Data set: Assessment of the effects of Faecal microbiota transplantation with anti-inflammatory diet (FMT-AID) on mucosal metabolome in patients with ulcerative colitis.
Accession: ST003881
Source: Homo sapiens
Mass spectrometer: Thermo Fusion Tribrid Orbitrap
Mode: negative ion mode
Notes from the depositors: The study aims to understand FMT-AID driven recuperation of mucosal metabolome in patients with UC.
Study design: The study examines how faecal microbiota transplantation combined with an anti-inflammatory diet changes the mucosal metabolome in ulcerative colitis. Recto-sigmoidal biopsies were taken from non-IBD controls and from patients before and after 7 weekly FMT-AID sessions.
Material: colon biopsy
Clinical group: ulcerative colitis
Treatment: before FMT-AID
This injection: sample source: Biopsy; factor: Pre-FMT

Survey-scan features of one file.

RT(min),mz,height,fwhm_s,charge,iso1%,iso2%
4.59,409.137,5.1e4,9,-,-,-
4.59,416.216,3.2e4,14,-,-,-
4.59,230.031,2.7e4,14,-,-,-
4.59,461.977,1.8e4,40,-,-,-
4.62,542.259,9.7e4,7,1,17,-
4.62,418.014,8.1e4,7,-,-,-
4.62,278.115,6.6e4,10,-,-,-
4.62,584.306,5.9e4,5,-,-,-
4.62,301.152,5.0e4,12,-,-,-
4.62,302.118,3.8e4,12,-,-,-
4.62,470.226,2.9e4,7,-,-,-
4.62,426.069,2.2e4,14,-,-,-
4.65,366.131,1.7e5,7,-,-,-
4.65,626.244,1.3e5,9,1,25,-
4.65,142.914,4.1e4,38,-,-,-
4.65,258.146,3.8e4,16,-,-,-
4.65,112.040,2.4e4,57,-,-,-
4.65,176.875,2.1e4,36,-,-,-
4.65,284.162,1.9e4,9,-,-,-
4.65,388.113,1.9e4,7,-,-,-
4.65,648.226,1.7e4,7,-,-,-
4.65,219.078,1.5e4,10,-,-,-
4.65,460.019,1.5e4,59,-,-,-
4.68,131.035,1.6e5,9,-,-,-
4.68,201.125,1.2e5,16,1,8,-
4.68,287.089,1.0e5,7,-,-,-
4.68,384.033,8.4e4,68,1,11,-
4.68,165.042,8.3e4,5,-,-,-
4.68,414.273,6.4e4,10,1,20,-
4.68,445.581,4.7e4,16,2,39,-
4.68,502.228,3.6e4,9,-,-,-
4.68,507.730,2.5e4,7,-,-,-
4.68,144.103,2.1e4,9,-,-,-
4.68,553.191,2.0e4,7,-,-,-
4.68,188.093,1.7e4,9,-,-,-
4.68,327.168,1.7e4,7,-,-,-
4.68,388.173,1.7e4,10,-,-,-
4.68,248.024,1.6e4,10,-,-,-
4.71,148.061,2.3e5,436,-,-,-
4.71,497.103,1.2e5,38,1,16,9
